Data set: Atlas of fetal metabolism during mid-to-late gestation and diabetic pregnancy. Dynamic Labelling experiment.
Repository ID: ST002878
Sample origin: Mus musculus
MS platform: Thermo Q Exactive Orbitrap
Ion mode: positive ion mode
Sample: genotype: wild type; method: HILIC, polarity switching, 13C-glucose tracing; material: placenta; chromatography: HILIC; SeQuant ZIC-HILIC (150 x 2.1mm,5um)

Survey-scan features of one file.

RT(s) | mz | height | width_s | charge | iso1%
217 | 191.1638 | 4.8e3 | 73 | - | -
217 | 186.9116 | 4.4e3 | 13 | - | -
217 | 126.0549 | 4.3e3 | 56 | - | -
217 | 197.1533 | 4.2e3 | 36 | - | -
217 | 100.0219 | 4.0e3 | 13 | - | -
217 | 213.1843 | 4.0e3 | 23 | - | -
221 | 150.1122 | 3.0e4 | 13 | - | -
221 | 126.0661 | 2.0e4 | 33 | - | -
221 | 319.1391 | 1.7e4 | 23 | - | -
221 | 179.0482 | 1.5e4 | 26 | - | -
221 | 146.0267 | 1.5e4 | 23 | - | -
221 | 226.0681 | 1.1e4 | 23 | - | -
221 | 112.0759 | 9.6e3 | 39 | - | -
221 | 121.0283 | 7.7e3 | 13 | - | -
221 | 137.0588 | 6.4e3 | 13 | - | -
224 | 74.0606 | 2.3e4 | 72 | - | -
224 | 162.0215 | 1.3e4 | 23 | - | -
224 | 231.1074 | 9.3e3 | 36 | - | -
227 | 158.1094 | 8.4e4 | 23 | - | -
227 | 137.0455 | 7.4e4 | 20 | - | -
227 | 190.0858 | 4.8e4 | 10 | - | -
227 | 158.0812 | 2.8e4 | 49 | - | -
227 | 115.0633 | 2.7e4 | 23 | - | -
227 | 204.0434 | 2.5e4 | 29 | - | -
227 | 158.1072 | 2.2e4 | 23 | - | -
227 | 121.0777 | 2.2e4 | 10 | - | -
227 | 206.1019 | 2.1e4 | 26 | - | -
227 | 362.0847 | 2.1e4 | 23 | - | -
227 | 203.0809 | 1.9e4 | 20 | - | -
227 | 114.0704 | 1.8e4 | 16 | - | -
227 | 192.1015 | 1.6e4 | 30 | - | -
227 | 219.1368 | 1.4e4 | 23 | - | -
227 | 275.0742 | 1.0e4 | 26 | - | -
227 | 76.0398 | 8.9e3 | 26 | - | -
227 | 253.1282 | 8.0e3 | 16 | - | -
227 | 100.0396 | 7.2e3 | 40 | - | -
227 | 218.1025 | 6.8e3 | 113 | - | -
227 | 203.0342 | 6.8e3 | 16 | - | -
227 | 186.0756 | 6.7e3 | 30 | - | -
227 | 209.0595 | 6.1e3 | 106 | - | -
227 | 215.1020 | 5.5e3 | 49 | - | -
227 | 258.2786 | 5.2e3 | 36 | - | -
230 | 219.0971 | 8.7e4 | 30 | 1 | 16
230 | 228.0973 | 8.6e4 | 26 | 1 | 13
230 | 95.0858 | 7.8e4 | 52 | - | -
230 | 250.0421 | 4.9e4 | 10 | - | -
230 | 197.9804 | 4.6e4 | 16 | - | -
230 | 230.1380 | 4.6e4 | 43 | - | -
230 | 187.1074 | 4.4e4 | 19 | - | -
230 | 146.1173 | 3.8e4 | 29 | - | -
230 | 107.0494 | 3.2e4 | 10 | - | -
230 | 241.0787 | 2.9e4 | 30 | - | -
230 | 159.0648 | 2.6e4 | 26 | - | -
230 | 161.0918 | 2.1e4 | 16 | - | -
230 | 277.1983 | 1.5e4 | 130 | - | -
230 | 188.0537 | 1.4e4 | 16 | - | -
230 | 218.1295 | 1.3e4 | 20 | - | -
230 | 188.0915 | 1.3e4 | 23 | - | -
230 | 110.0715 | 1.3e4 | 33 | - | -
230 | 215.0762 | 1.3e4 | 37 | - | -
230 | 316.0134 | 1.1e4 | 42 | - | -
230 | 335.1566 | 9.6e3 | 43 | - | -
230 | 296.1486 | 9.4e3 | 27 | - | -
230 | 115.0754 | 9.3e3 | 27 | - | -
230 | 227.1386 | 8.4e3 | 13 | - | -
230 | 270.1112 | 8.3e3 | 30 | - | -
230 | 162.0134 | 8.3e3 | 19 | - | -
230 | 417.1965 | 7.9e3 | 20 | - | -
230 | 310.1389 | 7.1e3 | 26 | - | -
230 | 332.3299 | 7.1e3 | 19 | - | -
230 | 234.1846 | 6.1e3 | 99 | - | -
230 | 401.2461 | 5.9e3 | 69 | - | -
230 | 153.1383 | 5.7e3 | 93 | - | -
234 | 136.0480 | 5.0e4 | 23 | - | -
234 | 267.1331 | 3.4e4 | 27 | - | -
234 | 248.0634 | 3.2e4 | 27 | - | -
234 | 158.1050 | 1.5e4 | 30 | - | -
234 | 124.0869 | 1.4e4 | 52 | - | -
234 | 163.0416 | 1.2e4 | 16 | - | -
234 | 202.0706 | 1.2e4 | 19 | - | -
234 | 186.0869 | 7.4e3 | 20 | - | -
234 | 157.0607 | 5.8e3 | 16 | - | -
234 | 103.9558 | 5.5e3 | 23 | - | -
237 | 226.0816 | 6.1e4 | 23 | - | -
237 | 181.0524 | 2.2e4 | 27 | - | -
237 | 217.1177 | 2.2e4 | 27 | - | -
237 | 212.0741 | 2.0e4 | 27 | - | -
237 | 111.0555 | 1.6e4 | 136 | - | -
237 | 80.9483 | 1.3e4 | 47 | - | -
237 | 170.0921 | 8.2e3 | 27 | - | -
237 | 325.1530 | 7.8e3 | 16 | - | -
237 | 244.0890 | 7.2e3 | 23 | - | -
237 | 165.0908 | 6.4e3 | 46 | - | -
237 | 350.8339 | 4.9e3 | 30 | - | -
237 | 284.8626 | 4.8e3 | 19 | - | -
237 | 130.9576 | 4.2e3 | 52 | - | -
240 | 229.1540 | 5.7e4 | 33 | - | -
240 | 159.1144 | 5.5e4 | 27 | - | -
240 | 189.0728 | 4.8e4 | 20 | - | -
240 | 158.1279 | 2.1e4 | 19 | - | -
240 | 222.1070 | 2.1e4 | 27 | - | -
240 | 113.0347 | 1.8e4 | 20 | - | -
240 | 289.0398 | 1.4e4 | 17 | - | -
240 | 226.9039 | 1.4e4 | 20 | - | -
240 | 315.2268 | 1.4e4 | 17 | - | -
240 | 115.0503 | 1.1e4 | 17 | - | -
240 | 239.1054 | 1.0e4 | 19 | - | -
240 | 311.0215 | 9.2e3 | 17 | - | -
240 | 173.0919 | 8.5e3 | 23 | - | -
240 | 154.0441 | 6.9e3 | 23 | - | -
240 | 166.1073 | 5.6e3 | 36 | - | -
240 | 337.2087 | 5.5e3 | 13 | - | -
244 | 144.9272 | 4.5e4 | 149 | - | -
244 | 255.1332 | 3.6e4 | 33 | - | -
244 | 298.1137 | 3.0e4 | 27 | - | -
244 | 162.0679 | 2.3e4 | 14 | - | -
244 | 141.1131 | 2.1e4 | 43 | - | -
244 | 167.0913 | 1.9e4 | 14 | - | -
244 | 155.0449 | 1.8e4 | 14 | - | -
244 | 288.1433 | 1.4e4 | 27 | - | -
244 | 334.3093 | 1.3e4 | 20 | - | -
244 | 601.3319 | 1.2e4 | 27 | - | -
244 | 191.1021 | 1.1e4 | 23 | - | -
244 | 366.2093 | 1.0e4 | 116 | - | -
244 | 182.1174 | 1.0e4 | 20 | - | -
244 | 290.2680 | 8.0e3 | 56 | - | -
244 | 227.2000 | 6.1e3 | 14 | - | -
247 | 148.0601 | 6.7e4 | 17 | - | -
247 | 137.0399 | 6.3e4 | 17 | - | -
247 | 189.0867 | 5.7e4 | 27 | - | -
247 | 137.0502 | 4.4e4 | 17 | - | -
247 | 141.0655 | 2.9e4 | 27 | - | -
247 | 400.2430 | 2.5e4 | 143 | - | -
247 | 119.0352 | 2.3e4 | 13 | - | -
247 | 152.0470 | 1.7e4 | 89 | - | -
247 | 269.0736 | 1.3e4 | 17 | - | -
247 | 188.1278 | 1.2e4 | 24 | - | -
247 | 384.2197 | 9.8e3 | 76 | - | -
247 | 175.0898 | 9.3e3 | 37 | - | -
247 | 222.1121 | 7.6e3 | 126 | - | -
247 | 128.9562 | 7.4e3 | 20 | - | -
251 | 144.0655 | 8.5e4 | 17 | - | -
251 | 295.0653 | 7.0e4 | 20 | - | -
251 | 106.0500 | 5.5e4 | 27 | - | -
251 | 94.0655 | 4.2e4 | 17 | - | -
251 | 171.0762 | 3.6e4 | 21 | - | -
251 | 165.0858 | 3.0e4 | 14 | - | -
251 | 172.0598 | 2.5e4 | 24 | - | -
251 | 174.0548 | 1.7e4 | 14 | - | -
251 | 387.9927 | 1.5e4 | 14 | - | -
251 | 181.0093 | 1.4e4 | 20 | - | -
251 | 246.0318 | 1.4e4 | 13 | - | -
251 | 195.9953 | 1.3e4 | 17 | - | -
251 | 99.0443 | 1.2e4 | 21 | - | -
251 | 322.0214 | 1.1e4 | 13 | - | -
251 | 195.0875 | 1.1e4 | 33 | - | -
251 | 227.1133 | 1.0e4 | 40 | - | -
251 | 327.0070 | 7.4e3 | 126 | - | -
254 | 146.0596 | 7.3e4 | 17 | - | -
254 | 231.0734 | 6.9e4 | 17 | - | -
254 | 162.0827 | 6.8e4 | 17 | - | -
254 | 268.1395 | 3.7e4 | 24 | - | -
254 | 163.0862 | 3.4e4 | 17 | - | -
254 | 253.0551 | 3.3e4 | 17 | - | -
254 | 166.0470 | 3.3e4 | 14 | - | -
254 | 120.0444 | 2.7e4 | 17 | - | -
254 | 163.0728 | 2.6e4 | 14 | - | -
254 | 221.0916 | 2.4e4 | 20 | - | -
254 | 213.0937 | 2.2e4 | 89 | - | -
254 | 246.1329 | 2.0e4 | 33 | - | -
254 | 150.0550 | 1.7e4 | 17 | - | -
254 | 417.1264 | 1.7e4 | 10 | - | -
257 | 174.1121 | 4.4e4 | 20 | - | -
257 | 236.0722 | 3.9e4 | 40 | - | -
257 | 216.0578 | 3.7e4 | 20 | - | -
257 | 287.1956 | 3.1e4 | 16 | - | -
257 | 213.1228 | 2.9e4 | 36 | - | -
257 | 329.1412 | 2.8e4 | 13 | - | -
257 | 129.0656 | 2.5e4 | 20 | - | -
257 | 445.1630 | 2.3e4 | 20 | - | -
257 | 133.0987 | 2.1e4 | 17 | - | -
257 | 302.3042 | 1.8e4 | 13 | - | -
257 | 151.0962 | 1.5e4 | 43 | - | -
257 | 113.1185 | 1.3e4 | 20 | - | -
257 | 251.0535 | 1.3e4 | 20 | - | -
261 | 300.2887 | 3.5e4 | 17 | - | -
261 | 192.0239 | 2.8e4 | 20 | - | -
261 | 200.0538 | 2.8e4 | 23 | - | -
264 | 405.1985 | 5.3e4 | 16 | - | -
264 | 84.0806 | 4.6e4 | 19 | - | -
264 | 204.0911 | 4.0e4 | 13 | - | -
264 | 157.0606 | 3.2e4 | 13 | - | -
264 | 250.0791 | 3.1e4 | 13 | - | -
264 | 339.0576 | 2.3e4 | 13 | - | -
267 | 144.1210 | 2.6e4 | 20 | - | -
270 | 100.1114 | 7.3e4 | 13 | - | -
270 | 130.0861 | 5.2e4 | 13 | - | -
273 | 283.1620 | 8.0e4 | 9 | - | -
273 | 102.0550 | 7.0e4 | 42 | - | -
277 | 179.0041 | 6.5e4 | 16 | - | -
292 | 100.0758 | 6.0e4 | 18 | - | -
295 | 365.2274 | 7.3e4 | 21 | - | -
301 | 88.0760 | 8.2e4 | 21 | - | -
301 | 241.1539 | 6.8e4 | 71 | - | -
304 | 186.1120 | 8.1e4 | 13 | - | -
307 | 204.0863 | 6.8e4 | 26 | 1 | 8
307 | 144.9819 | 4.2e4 | 27 | - | -
307 | 178.0859 | 2.8e4 | 20 | - | -
307 | 194.1017 | 1.7e4 | 10 | - | -
307 | 298.1099 | 1.7e4 | 13 | - | -
307 | 213.1228 | 1.5e4 | 23 | - | -
307 | 219.0972 | 1.3e4 | 13 | - | -
307 | 74.0242 | 1.1e4 | 13 | - | -
307 | 678.2884 | 1.1e4 | 13 | - | -
310 | 138.0504 | 4.6e4 | 10 | - | -
310 | 186.0757 | 3.5e4 | 30 | - | -
310 | 112.1081 | 2.8e4 | 46 | - | -
310 | 139.0519 | 2.5e4 | 13 | - | -
310 | 126.1024 | 1.5e4 | 14 | - | -
310 | 98.0968 | 1.5e4 | 50 | - | -
310 | 111.0555 | 1.4e4 | 50 | - | -
310 | 373.9773 | 1.2e4 | 14 | - | -
310 | 445.1630 | 1.2e4 | 27 | - | -
310 | 268.0135 | 9.1e3 | 14 | - | -
310 | 384.2195 | 8.3e3 | 33 | - | -
310 | 237.1953 | 8.0e3 | 27 | - | -
310 | 94.0655 | 6.9e3 | 33 | - | -
310 | 183.1011 | 6.5e3 | 43 | - | -
314 | 266.0740 | 8.4e4 | 17 | - | -
314 | 162.1121 | 7.0e4 | 23 | - | -
314 | 244.0784 | 6.2e4 | 30 | 1 | 15
314 | 202.0423 | 2.7e4 | 20 | - | -
314 | 109.0763 | 2.6e4 | 20 | - | -
314 | 260.0523 | 2.4e4 | 33 | - | -
314 | 222.0967 | 1.8e4 | 23 | - | -
314 | 192.0740 | 1.5e4 | 14 | - | -
314 | 171.0896 | 1.5e4 | 14 | - | -
314 | 183.0431 | 1.5e4 | 23 | - | -
314 | 477.1609 | 1.3e4 | 14 | - | -
314 | 245.1600 | 1.2e4 | 14 | - | -
314 | 373.1364 | 1.1e4 | 14 | - | -
314 | 177.0244 | 1.0e4 | 14 | - | -
314 | 186.2213 | 9.9e3 | 47 | - | -
314 | 142.1224 | 9.0e3 | 24 | - | -
314 | 159.0649 | 9.0e3 | 17 | - | -
314 | 108.0809 | 7.3e3 | 30 | - | -
314 | 80.0499 | 6.8e3 | 47 | - | -
314 | 80.0250 | 5.6e3 | 17 | - | -
314 | 423.1813 | 4.9e3 | 17 | - | -
314 | 73.0787 | 4.5e3 | 14 | - | -
314 | 162.9975 | 4.5e3 | 24 | - | -
317 | 282.0478 | 6.8e4 | 17 | - | -
317 | 244.0922 | 6.2e4 | 20 | - | -
317 | 213.0938 | 3.9e4 | 50 | - | -
317 | 193.0942 | 2.9e4 | 39 | - | -
317 | 233.0417 | 2.5e4 | 21 | - | -
317 | 187.0573 | 2.4e4 | 17 | - | -
317 | 209.0552 | 2.2e4 | 17 | - | -
317 | 283.0319 | 2.1e4 | 14 | - | -
317 | 203.0523 | 2.1e4 | 24 | - | -
317 | 126.0218 | 1.8e4 | 21 | - | -
317 | 125.0709 | 1.2e4 | 43 | - | -
317 | 120.0655 | 1.2e4 | 30 | - | -
317 | 112.1176 | 1.2e4 | 24 | - | -
317 | 360.1538 | 1.1e4 | 11 | - | -
317 | 144.1381 | 1.1e4 | 21 | - | -
317 | 178.0237 | 1.1e4 | 14 | - | -
317 | 113.0600 | 9.2e3 | 46 | - | -
317 | 218.0938 | 7.8e3 | 14 | - | -
317 | 101.0600 | 6.2e3 | 24 | - | -
317 | 226.1068 | 6.1e3 | 24 | - | -
317 | 192.1015 | 4.9e3 | 21 | - | -
317 | 616.1746 | 4.9e3 | 14 | - | -
317 | 125.0595 | 3.8e3 | 24 | - | -
320 | 239.1383 | 7.3e4 | 59 | - | -
320 | 786.1624 | 5.5e4 | 23 | 1 | 27
320 | 204.1334 | 4.8e4 | 24 | - | -
320 | 126.0661 | 3.4e4 | 17 | - | -
320 | 230.1379 | 2.2e4 | 27 | - | -
320 | 245.0761 | 2.2e4 | 21 | - | -
320 | 193.1331 | 2.1e4 | 50 | - | -
320 | 246.0897 | 2.0e4 | 20 | - | -
320 | 194.1172 | 1.9e4 | 53 | - | -
320 | 205.1003 | 1.8e4 | 37 | - | -
320 | 142.0860 | 1.6e4 | 53 | - | -
320 | 258.1078 | 1.5e4 | 14 | - | -
320 | 74.0606 | 1.4e4 | 53 | - | -
320 | 99.0556 | 1.2e4 | 47 | - | -
320 | 132.0653 | 1.1e4 | 24 | - | -
320 | 199.1689 | 1.1e4 | 47 | - | -
320 | 152.0471 | 1.1e4 | 47 | - | -
320 | 289.0397 | 9.6e3 | 14 | - | -
320 | 154.0861 | 8.4e3 | 43 | - | -
320 | 808.1419 | 8.3e3 | 17 | - | -
320 | 173.1167 | 7.2e3 | 24 | - | -
320 | 146.0267 | 5.9e3 | 14 | - | -
320 | 250.0433 | 5.2e3 | 21 | - | -
320 | 141.0544 | 4.6e3 | 17 | - | -
320 | 212.1279 | 3.9e3 | 23 | - | -
324 | 146.1172 | 3.8e4 | 21 | - | -
324 | 365.2058 | 3.5e4 | 59 | - | -
324 | 180.1015 | 2.4e4 | 24 | - | -
324 | 112.1155 | 2.3e4 | 36 | - | -
324 | 313.1746 | 2.2e4 | 53 | - | -
324 | 187.1261 | 1.2e4 | 50 | - | -
324 | 146.9253 | 1.1e4 | 24 | - | -
324 | 557.4397 | 8.7e3 | 20 | - | -
324 | 122.0810 | 7.3e3 | 27 | - | -
324 | 111.0442 | 6.6e3 | 24 | - | -
324 | 169.0856 | 6.0e3 | 30 | - | -
324 | 117.0662 | 6.0e3 | 27 | - | -
324 | 206.0890 | 5.2e3 | 30 | - | -
324 | 284.2939 | 5.1e3 | 21 | - | -
324 | 228.0059 | 4.6e3 | 21 | - | -
324 | 85.0765 | 3.7e3 | 24 | - | -
327 | 121.0317 | 8.5e4 | 20 | - | -
327 | 276.1949 | 5.5e4 | 62 | - | -
327 | 160.9011 | 3.0e4 | 20 | - | -
327 | 279.1001 | 2.1e4 | 24 | - | -
327 | 257.0736 | 1.4e4 | 20 | - | -
327 | 78.9562 | 1.2e4 | 30 | - | -
327 | 163.1325 | 1.1e4 | 50 | - | -
327 | 143.0394 | 1.0e4 | 27 | - | -
327 | 166.1071 | 8.4e3 | 17 | - | -
327 | 186.1485 | 8.2e3 | 33 | - | -
327 | 179.0633 | 7.7e3 | 27 | - | -
327 | 171.1377 | 6.4e3 | 40 | - | -
327 | 232.0399 | 6.2e3 | 24 | - | -
327 | 94.9300 | 6.1e3 | 14 | - | -
327 | 149.0595 | 6.0e3 | 30 | - | -
331 | 196.0965 | 4.2e4 | 23 | 1 | 12
331 | 84.0812 | 3.7e4 | 20 | - | -
331 | 200.1212 | 3.2e4 | 23 | - | -
331 | 290.1588 | 3.0e4 | 30 | - | -
331 | 134.1173 | 3.0e4 | 30 | - | -
331 | 237.1429 | 2.9e4 | 23 | - | -
331 | 109.1014 | 2.9e4 | 53 | - | -
331 | 189.0729 | 2.9e4 | 16 | - | -
331 | 188.0538 | 2.6e4 | 13 | - | -
331 | 273.0474 | 2.3e4 | 20 | - | -
331 | 114.0663 | 1.5e4 | 50 | - | -
331 | 150.0581 | 1.4e4 | 20 | - | -
331 | 168.0652 | 1.2e4 | 46 | - | -
331 | 111.0806 | 1.1e4 | 50 | - | -
331 | 297.9953 | 8.0e3 | 30 | - | -
331 | 207.1325 | 7.6e3 | 30 | - | -
331 | 335.1953 | 7.4e3 | 40 | - | -
331 | 154.1335 | 4.9e3 | 13 | - | -
334 | 118.0655 | 5.8e4 | 16 | - | -
334 | 242.0182 | 4.8e4 | 13 | - | -
334 | 198.0886 | 4.6e4 | 23 | - | -
334 | 100.1123 | 4.1e4 | 59 | - | -
334 | 149.0263 | 3.9e4 | 13 | - | -
334 | 91.0546 | 3.6e4 | 40 | - | -
334 | 121.0646 | 3.4e4 | 13 | - | -
334 | 278.0641 | 3.1e4 | 16 | - | -
334 | 188.0349 | 2.6e4 | 13 | - | -
334 | 190.0495 | 2.5e4 | 53 | - | -
334 | 262.0903 | 2.4e4 | 16 | - | -
334 | 244.1108 | 2.2e4 | 23 | - | -
334 | 204.0628 | 2.1e4 | 13 | - | -
334 | 198.1234 | 2.0e4 | 23 | - | -
334 | 113.1094 | 2.0e4 | 50 | - | -
334 | 137.0596 | 1.8e4 | 13 | - | -
334 | 86.0604 | 1.8e4 | 53 | - | -
334 | 292.0345 | 1.7e4 | 29 | - | -
334 | 288.2020 | 1.6e4 | 23 | - | -
334 | 170.1172 | 1.5e4 | 47 | - | -
334 | 270.1188 | 1.4e4 | 19 | - | -
334 | 228.1953 | 1.4e4 | 36 | - | -
334 | 95.0495 | 1.3e4 | 13 | - | -
334 | 155.0812 | 1.3e4 | 16 | - | -
334 | 109.0649 | 1.3e4 | 29 | - | -
334 | 103.0545 | 9.9e3 | 13 | - | -
334 | 445.1376 | 7.4e3 | 33 | - | -
334 | 146.1650 | 7.2e3 | 30 | - | -
334 | 84.0448 | 5.4e3 | 33 | - | -
334 | 175.0898 | 5.3e3 | 33 | - | -
334 | 211.1688 | 4.5e3 | 20 | - | -
334 | 401.2466 | 4.4e3 | 16 | - | -
337 | 192.1226 | 7.2e4 | 23 | 1 | 9
337 | 95.0607 | 4.6e4 | 56 | - | -
337 | 126.0911 | 3.5e4 | 23 | - | -
337 | 247.1280 | 2.7e4 | 19 | - | -
337 | 104.1072 | 2.7e4 | 53 | - | -
337 | 144.0653 | 2.1e4 | 50 | - | -
337 | 227.0787 | 1.8e4 | 13 | - | -
337 | 123.0804 | 1.3e4 | 47 | - | -
337 | 119.0857 | 9.9e3 | 19 | - | -
337 | 130.0496 | 9.0e3 | 37 | - | -
337 | 259.1280 | 7.1e3 | 16 | - | -
337 | 107.0856 | 6.0e3 | 47 | - | -
337 | 228.0531 | 5.7e3 | 26 | - | -
340 | 161.0917 | 3.5e4 | 13 | - | -
340 | 212.1027 | 2.8e4 | 50 | - | -
340 | 116.0829 | 2.2e4 | 19 | - | -
340 | 82.9453 | 2.1e4 | 19 | - | -
340 | 181.0080 | 1.9e4 | 16 | - | -
340 | 270.9572 | 1.6e4 | 13 | - | -
340 | 202.1069 | 1.0e4 | 16 | - | -
